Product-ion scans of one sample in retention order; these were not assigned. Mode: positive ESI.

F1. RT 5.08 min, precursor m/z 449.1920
109.104/3.2,121.069/3.9,121.106/3.3,125.102/2.7,133.106/3.3,
139.116/2.7,161.137/3.0,213.170/3.2,241.150/3.9,245.147/3.7,
259.162/3.3,275.117/3.0,333.106/20.8,334.109/3.8,429.312/3.2,
446.256/8.5,447.248/4.8,449.192/100.0

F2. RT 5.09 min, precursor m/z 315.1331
105.037/37.1,149.064/100.0,150.067/10.2

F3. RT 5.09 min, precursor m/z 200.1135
106.067/11.8,107.076/16.9,108.048/18.9,109.056/100.0,110.059/6.4,
185.088/6.2,200.113/37.3

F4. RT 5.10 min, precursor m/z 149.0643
77.041/14.6,95.053/32.4,105.038/100.0,106.042/8.3,149.064/19.3

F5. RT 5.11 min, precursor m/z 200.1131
80.053/4.7,106.069/17.5,107.076/10.5,108.048/15.8,109.055/100.0,
110.059/6.0,185.088/6.4,200.114/29.4

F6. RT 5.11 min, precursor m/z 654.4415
126.059/29.9,138.059/21.2,144.070/7.3,168.070/11.2,186.082/17.9,
204.093/72.4,205.095/6.1,297.132/5.6,337.115/100.0,338.119/32.3,
371.171/6.3,397.321/4.5

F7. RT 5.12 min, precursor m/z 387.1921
105.073/100.0,119.089/37.7,121.105/44.9,133.105/48.0,135.121/32.1,
145.106/54.9,147.122/46.4,157.106/28.9,159.121/57.8,161.136/35.2,
173.138/33.0,187.152/31.8,199.153/29.3,213.169/32.5,215.186/28.2,
241.205/27.6,253.202/28.4,385.322/59.5

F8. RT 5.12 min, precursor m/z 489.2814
109.105/2.8,121.069/3.3,125.100/2.7,133.105/3.1,149.065/4.0,
159.120/3.2,161.104/2.7,189.121/5.5,227.133/7.3,261.119/3.1,
261.141/4.2,299.152/5.7,319.145/20.6,357.291/8.4,431.271/6.2,
486.273/3.7,487.272/4.4,489.282/100.0

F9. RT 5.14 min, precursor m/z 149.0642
77.040/21.4,95.052/30.7,105.039/100.0,106.048/8.1,149.066/16.7

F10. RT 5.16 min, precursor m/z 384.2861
79.058/8.7,81.074/12.2,85.032/6.8,93.073/12.4,95.089/21.4,
99.084/7.2,105.073/6.8,107.088/20.8,109.106/7.4,121.105/35.1,
135.121/6.6,144.106/24.6,145.106/7.1,159.123/7.0,163.153/58.8,
164.157/9.0,181.164/15.9,384.287/100.0

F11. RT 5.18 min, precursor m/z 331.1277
85.032/4.2,105.037/28.3,121.032/43.6,121.068/4.8,149.064/100.0,
150.067/10.7,165.059/45.4,166.065/4.6,209.206/4.6,329.268/8.4

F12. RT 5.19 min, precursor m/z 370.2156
79.057/18.2,81.074/17.3,91.058/54.6,93.071/15.5,95.089/18.0,
105.073/85.3,107.089/16.2,119.089/100.0,121.105/15.9,122.031/27.2,
123.121/17.9,131.089/26.6,133.104/77.8,145.107/15.2,147.084/19.5,
147.120/37.1,189.170/87.0,353.258/23.8

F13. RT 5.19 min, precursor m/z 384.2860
79.056/15.6,81.074/23.8,85.031/14.0,93.073/19.0,95.089/40.0,
107.089/22.4,109.106/8.1,121.106/57.3,125.101/8.4,135.121/12.1,
144.108/15.5,145.055/7.7,157.106/6.9,159.125/16.0,163.153/87.2,
181.162/15.4,323.158/8.4,384.287/100.0

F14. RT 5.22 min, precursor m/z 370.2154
105.073/22.4,107.090/10.4,119.088/22.5,131.089/8.8,133.105/21.5,
145.105/16.8,147.121/16.3,159.121/15.1,189.169/16.8,199.153/13.7,
213.171/13.0,227.186/12.2,239.187/13.4,245.162/10.7,254.210/15.1,
273.192/9.9,355.273/100.0,356.277/8.9

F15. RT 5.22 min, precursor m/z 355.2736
105.073/14.4,107.089/25.2,119.089/25.4,131.090/13.8,133.106/24.8,
145.105/37.9,147.121/27.2,159.122/27.5,161.137/18.4,173.138/14.2,
185.138/19.3,199.154/19.3,211.155/17.1,213.168/22.9,247.176/16.7,
254.212/17.0,261.192/15.2,355.274/100.0

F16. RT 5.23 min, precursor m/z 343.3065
81.074/4.3,95.089/11.6,105.036/87.6,105.075/9.4,106.041/5.0,
109.104/7.0,119.088/5.7,121.104/4.3,135.050/4.2,147.119/5.9,
163.080/70.2,164.084/8.5,165.168/5.7,183.181/7.3,209.065/6.7,
215.030/4.5,240.241/100.0,241.241/11.9

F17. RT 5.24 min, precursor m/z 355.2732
95.089/21.6,105.073/20.1,107.088/24.9,119.089/28.8,133.107/27.9,
143.090/14.7,145.106/29.9,147.122/30.7,157.106/18.8,159.121/38.4,
161.136/13.9,185.138/15.7,199.153/22.9,213.167/22.1,245.160/14.6,
254.209/15.0,353.110/18.2,355.273/100.0

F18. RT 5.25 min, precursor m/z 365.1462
93.074/7.3,109.107/6.6,131.088/6.6,133.104/6.5,149.062/7.5,
151.113/6.4,157.106/6.8,159.122/6.8,161.100/8.2,215.028/6.4,
263.152/7.8,365.148/100.0

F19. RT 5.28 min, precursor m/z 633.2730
126.058/9.0,138.058/9.1,168.071/6.0,186.081/10.7,204.092/25.7,
205.101/6.5,255.119/10.0,273.131/6.1,286.142/8.6,287.144/6.6,
299.112/8.9,299.147/100.0,300.149/21.0,301.125/18.4,327.145/16.2,
427.161/14.1,429.180/15.7,633.274/58.9

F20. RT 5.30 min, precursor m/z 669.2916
169.106/10.5,227.150/21.2,228.154/3.8,287.171/4.6,337.113/7.0,
353.109/5.2,369.176/6.7,429.199/6.9,489.223/12.9,490.229/4.7,
549.245/28.2,550.253/9.1,583.273/7.8,584.273/3.1,609.269/57.9,
610.272/19.6,611.273/4.4,669.293/100.0

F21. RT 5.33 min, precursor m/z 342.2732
85.031/100.0,86.035/4.7,97.068/4.8,105.037/23.7,121.104/5.3,
144.106/17.5,157.055/4.8,163.079/22.4,163.152/12.2,181.162/5.3,
283.198/15.0,342.274/43.1

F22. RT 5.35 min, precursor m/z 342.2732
85.031/100.0,86.035/4.1,105.036/33.0,121.104/6.4,144.105/12.4,
157.053/4.1,163.080/25.7,163.152/10.0,181.165/5.7,283.199/12.5,
342.273/39.4

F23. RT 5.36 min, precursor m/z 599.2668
227.124/14.8,253.140/7.7,254.147/4.8,269.136/29.7,270.122/6.1,
271.115/39.9,272.119/9.3,287.147/100.0,288.149/18.8

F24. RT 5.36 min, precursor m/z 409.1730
95.052/1.7,97.066/1.4,105.073/2.5,107.090/1.6,117.074/1.9,
121.070/1.8,133.103/1.7,149.025/1.6,151.081/1.6,201.168/1.5,
289.108/2.6,333.176/1.7,356.306/1.7,407.249/3.6,409.173/100.0

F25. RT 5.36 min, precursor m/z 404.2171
81.071/4.0,83.052/7.2,93.073/13.6,105.052/5.4,105.073/100.0,
106.075/9.1,111.046/8.2,119.051/7.8,121.068/97.9,121.105/5.3,
122.071/7.6,129.058/16.6,147.068/9.9,197.017/4.0,299.147/5.2

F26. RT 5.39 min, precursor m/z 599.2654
227.124/17.3,253.140/11.2,254.145/8.4,261.115/4.2,269.136/31.6,
270.126/7.7,271.114/37.5,272.116/8.1,287.146/100.0,288.151/17.1,
299.148/11.1,365.148/13.0,597.335/6.6

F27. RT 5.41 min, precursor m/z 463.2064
85.032/2.1,95.088/2.7,125.101/2.3,126.022/2.4,135.118/4.7,
147.121/2.5,149.063/3.4,161.134/2.1,201.168/2.5,217.147/2.1,
233.084/2.5,243.089/14.6,341.163/5.6,347.118/10.7,348.124/3.3,
460.312/2.1,461.281/3.5,463.206/100.0

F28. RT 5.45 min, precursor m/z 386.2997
67.057/2.5,81.073/8.4,83.089/7.0,85.031/5.4,95.088/45.2,
96.092/2.9,97.104/4.8,109.104/42.3,110.107/3.3,123.120/14.2,
144.106/13.6,145.054/2.5,165.168/25.6,166.171/2.8,183.179/29.9,
184.183/3.3,327.225/4.0,386.300/100.0

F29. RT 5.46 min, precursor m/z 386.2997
67.058/3.5,81.073/11.5,83.088/9.2,85.031/7.0,95.088/57.4,
96.092/3.8,97.104/6.7,109.104/52.0,110.107/3.9,123.120/15.9,
144.105/15.6,145.053/3.8,165.168/28.1,166.172/3.1,183.179/32.3,
184.182/3.7,327.225/4.5,386.300/100.0

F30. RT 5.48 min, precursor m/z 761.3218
241.139/6.4,299.147/32.5,300.150/6.4,457.171/6.0,475.183/100.0,
476.186/24.7,477.190/4.6

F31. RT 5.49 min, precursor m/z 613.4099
141.022/36.4,159.033/8.0,161.137/6.0,163.151/4.9,175.152/5.1,
203.185/5.9,215.184/8.0,255.217/10.1,257.232/5.6,299.145/8.3,
365.329/20.9,366.334/6.9,383.340/100.0,384.344/31.3,385.347/5.2,
399.336/8.6,416.335/4.9,610.306/5.6

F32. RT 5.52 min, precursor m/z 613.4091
127.114/6.6,135.120/4.4,141.021/26.3,159.032/5.2,161.137/4.4,
175.152/4.1,189.168/4.2,201.169/9.0,203.184/4.9,215.184/7.8,
255.216/9.0,355.345/5.3,365.329/34.3,366.333/10.1,381.324/4.2,
383.340/100.0,384.343/33.3,401.351/4.3

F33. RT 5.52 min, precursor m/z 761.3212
241.139/5.3,299.146/23.2,300.149/4.1,457.170/6.7,475.183/100.0,
476.186/24.0,477.190/5.0

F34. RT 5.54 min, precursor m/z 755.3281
195.120/3.9,253.163/9.9,254.168/3.4,299.147/4.7,313.186/7.8,
395.194/3.2,409.175/2.4,455.219/3.6,475.182/12.3,515.238/5.2,
575.260/10.0,576.267/3.1,635.282/20.2,636.285/7.0,695.305/41.9,
696.310/17.8,697.313/3.3,755.327/100.0

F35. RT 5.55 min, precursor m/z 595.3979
109.106/13.4,127.113/12.7,141.022/34.7,149.136/13.6,161.137/18.2,
185.136/13.1,201.169/23.6,215.184/14.6,255.215/19.1,279.161/15.0,
299.144/18.9,365.327/35.3,381.325/18.2,383.340/100.0,384.345/21.1,
399.334/27.0,592.431/15.1,593.341/34.7

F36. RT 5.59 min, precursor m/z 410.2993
81.073/7.4,85.031/24.0,91.057/14.6,93.072/11.0,95.090/17.0,
105.073/9.7,107.089/14.1,109.104/24.3,119.090/9.9,121.103/13.5,
123.121/8.9,133.104/30.1,144.105/16.5,147.120/15.8,163.154/14.0,
189.168/34.7,207.179/8.7,410.300/100.0

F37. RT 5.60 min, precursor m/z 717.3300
299.146/100.0,300.149/19.3,431.192/13.2,432.194/5.4

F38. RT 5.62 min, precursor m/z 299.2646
81.072/75.2,83.088/69.2,93.073/43.9,95.088/100.0,97.103/44.3,
105.072/37.2,107.088/60.9,109.103/51.1,119.088/70.3,121.103/76.2,
123.120/36.9,133.104/92.7,135.120/61.9,147.120/57.0,149.136/39.0,
161.136/42.5,175.153/46.4,245.231/37.4

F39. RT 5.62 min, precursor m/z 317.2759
81.072/29.4,83.088/28.3,95.088/47.2,97.103/32.8,105.036/40.4,
107.088/23.3,109.104/39.9,119.088/22.8,121.104/23.5,123.119/25.5,
133.104/40.8,135.120/24.3,147.120/44.2,149.063/100.0,149.135/22.8,
161.136/34.7,175.152/22.5,245.232/30.4

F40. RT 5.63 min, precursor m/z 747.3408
241.139/11.0,299.146/29.3,300.149/5.9,443.190/17.0,444.194/5.3,
461.202/100.0,462.206/27.4,463.208/5.4

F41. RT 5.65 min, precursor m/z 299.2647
69.073/36.0,81.073/79.2,83.088/69.9,93.073/50.0,95.088/100.0,
97.104/61.8,105.072/41.6,107.088/52.7,109.104/64.3,119.088/54.6,
121.104/47.0,123.119/45.1,133.104/70.8,135.120/35.4,147.120/69.1,
161.136/42.0,245.231/27.5,265.137/35.5

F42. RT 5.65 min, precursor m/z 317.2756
81.073/52.8,83.088/51.6,95.088/76.9,97.104/55.9,105.036/40.2,
107.087/37.6,109.104/63.0,119.088/41.5,121.104/36.5,123.119/40.1,
133.104/75.6,135.120/31.7,147.120/62.8,149.063/100.0,149.136/29.2,
161.136/47.7,175.152/29.0,245.232/42.8

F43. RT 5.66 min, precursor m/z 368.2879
81.073/7.3,85.031/100.0,86.035/4.6,95.089/6.8,109.104/4.4,
133.104/6.6,144.105/20.6,147.121/5.6,163.150/4.3,189.169/13.7,
368.288/69.4

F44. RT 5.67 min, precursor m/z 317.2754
81.072/27.8,83.088/26.6,95.088/36.9,97.104/26.0,105.036/36.1,
105.072/15.1,107.088/17.1,109.103/26.7,119.088/20.6,121.104/19.0,
123.119/19.7,133.104/30.5,135.119/14.1,147.121/24.7,149.063/100.0,
149.136/15.9,161.137/22.1,245.232/15.5

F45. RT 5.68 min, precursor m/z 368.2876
81.073/6.6,85.031/100.0,95.088/8.3,107.088/5.0,109.104/6.0,
119.088/5.0,123.120/5.7,133.103/8.6,144.105/22.5,147.119/4.7,
163.151/4.3,189.168/11.8,207.178/5.3,368.287/59.4

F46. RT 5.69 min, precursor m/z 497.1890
157.087/1.4,233.083/30.1,234.087/4.7,261.115/1.9,277.072/1.7,
381.102/31.8,382.104/8.1,383.113/1.4,497.189/100.0

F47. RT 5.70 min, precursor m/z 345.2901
85.031/100.0,86.034/5.3,105.036/9.5,144.105/13.7,163.079/8.6,
183.179/6.3,285.212/14.7,345.289/10.0

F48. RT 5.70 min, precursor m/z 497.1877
129.056/5.1,133.091/1.2,233.083/27.6,234.087/3.0,261.115/4.2,
277.074/11.6,278.081/1.2,375.151/1.4,381.102/24.1,382.107/6.3,
383.106/1.4,497.189/100.0

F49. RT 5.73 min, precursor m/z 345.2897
85.031/100.0,105.035/20.2,144.105/12.7,163.078/14.3,183.177/5.1,
285.211/11.8,345.291/7.6

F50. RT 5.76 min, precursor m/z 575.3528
97.104/11.2,125.099/32.6,153.095/9.4,171.105/23.7,189.116/44.5,
227.132/59.5,245.143/19.7,261.115/59.0,262.117/8.7,337.111/100.0,
338.114/21.8,365.142/29.1,369.236/24.7,387.244/34.8,397.231/8.5,
415.240/14.7,539.330/9.6,557.342/11.7

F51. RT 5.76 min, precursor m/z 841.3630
195.122/1.9,279.179/5.6,280.179/2.0,339.203/5.8,340.202/1.6,
399.226/2.1,400.225/1.6,481.227/2.7,541.252/2.2,601.274/3.0,
661.294/7.6,662.301/2.4,721.320/9.3,722.322/5.0,781.340/27.2,
782.345/13.7,783.350/4.2,841.363/100.0

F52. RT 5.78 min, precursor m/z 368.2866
85.031/39.3,107.086/4.8,109.102/4.5,134.986/13.0,144.105/6.7,
152.998/100.0,162.982/43.7,180.993/84.1,181.996/4.5,199.003/9.7,
366.146/5.2,368.287/15.9

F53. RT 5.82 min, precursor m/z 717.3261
177.058/14.8,299.144/100.0,300.148/20.4,431.188/12.2

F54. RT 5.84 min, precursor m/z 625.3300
211.097/4.0,437.223/16.2,540.015/10.3,558.026/5.0,622.039/100.0,
623.042/24.8,625.330/53.9

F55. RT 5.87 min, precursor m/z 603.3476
97.104/9.3,125.098/25.9,151.077/11.0,153.093/13.2,171.104/20.9,
189.115/39.4,227.131/100.0,228.133/14.5,261.113/13.2,299.144/16.9,
365.143/35.0,366.145/10.9,397.229/51.9,398.234/13.7,415.239/53.5,
416.242/16.0,567.328/12.6,585.340/17.0

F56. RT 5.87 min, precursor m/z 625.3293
437.222/4.2,477.995/4.3,540.015/9.9,558.026/4.4,622.039/100.0,
623.042/25.2,625.332/11.7

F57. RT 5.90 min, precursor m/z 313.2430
95.051/4.5,95.087/4.2,105.036/32.6,107.088/5.6,119.086/4.4,
147.119/6.0,149.062/100.0,150.066/5.8,179.147/10.4,277.222/6.2,
295.233/9.6

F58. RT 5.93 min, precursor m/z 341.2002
105.009/5.5,105.035/100.0,106.040/6.3,149.064/4.9,162.113/7.1,
163.077/77.5,164.081/8.4,285.131/4.4,299.147/4.3,339.264/4.3,
341.198/20.8

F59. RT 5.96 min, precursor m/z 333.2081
105.035/18.5,149.062/100.0,150.066/14.7,333.208/5.9

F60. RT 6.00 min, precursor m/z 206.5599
77.040/18.2,95.050/11.4,105.037/100.0,106.042/6.4,117.002/15.1,
150.986/14.4,160.993/16.1,179.003/43.9,197.015/67.8,202.016/6.2

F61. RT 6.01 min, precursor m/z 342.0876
95.050/6.1,105.035/100.0,106.040/5.8,149.062/55.4,150.065/5.7,
150.985/12.6,163.078/14.3,168.997/9.3,194.975/4.1,195.013/7.7,
212.987/18.0,230.998/5.9,239.002/19.5,265.014/4.4,283.030/18.1

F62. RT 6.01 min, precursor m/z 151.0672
77.041/23.6,95.051/30.3,105.036/100.0,106.040/14.9,149.062/17.8

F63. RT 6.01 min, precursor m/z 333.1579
105.035/30.0,149.062/100.0,150.065/11.0,215.025/5.7

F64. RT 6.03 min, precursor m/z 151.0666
77.040/25.5,95.051/32.5,105.037/100.0,106.040/15.5,149.062/17.1

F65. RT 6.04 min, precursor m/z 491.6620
105.035/37.4,149.062/61.0,150.065/6.4,197.014/6.4,215.025/10.9,
267.057/6.4,285.068/9.7,334.101/100.0,335.104/12.4,371.085/12.8,
389.095/10.0,475.112/28.1,476.116/8.4

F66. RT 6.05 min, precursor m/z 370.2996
85.030/100.0,86.033/4.0,105.036/7.1,107.087/4.3,109.102/4.4,
121.102/6.7,135.120/8.1,144.104/15.3,149.061/31.3,191.181/7.0,
209.192/4.4,311.226/13.9,370.300/55.2

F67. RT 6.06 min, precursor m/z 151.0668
77.041/22.4,95.051/33.5,105.037/100.0,106.039/16.6,149.062/16.0

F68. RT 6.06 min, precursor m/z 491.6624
105.035/40.1,149.061/64.3,150.065/6.5,197.014/6.4,215.025/12.5,
267.057/6.1,285.068/9.1,334.101/100.0,335.104/13.4,371.085/12.2,
389.095/10.2,475.112/28.4,476.116/8.1

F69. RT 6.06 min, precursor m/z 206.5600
77.040/6.6,95.051/15.5,105.035/100.0,106.038/5.5,117.002/6.5,
150.987/6.1,160.993/14.3,168.995/6.3,179.005/23.7,197.014/72.9,
198.019/4.4,202.018/4.8

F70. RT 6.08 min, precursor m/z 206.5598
77.041/13.6,95.050/22.9,96.053/4.6,105.036/100.0,106.041/6.5,
147.985/4.5,150.988/7.9,160.993/24.8,168.997/7.2,179.004/55.6,
197.015/57.0,198.017/4.8

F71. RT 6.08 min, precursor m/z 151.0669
77.040/24.3,95.050/33.5,96.054/4.5,105.037/100.0,106.039/15.9,
149.062/15.4

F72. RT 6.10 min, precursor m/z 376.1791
105.035/18.1,149.062/100.0,150.065/12.3

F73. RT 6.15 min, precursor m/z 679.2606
162.115/10.2,337.109/55.8,338.110/11.1,365.140/100.0,366.144/21.5,
677.450/6.5

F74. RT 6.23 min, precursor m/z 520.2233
105.034/16.2,149.061/100.0,150.064/10.9,184.075/8.8,193.088/9.6,
373.230/4.7

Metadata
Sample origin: Homo sapiens
Acquired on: maXis
Preparation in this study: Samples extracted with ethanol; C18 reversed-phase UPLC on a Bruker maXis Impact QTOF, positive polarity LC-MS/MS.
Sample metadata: clinical group: healthy late preterm infant; method: C18 RP-UPLC maXis Impact positive mode; material: feces
Keywords: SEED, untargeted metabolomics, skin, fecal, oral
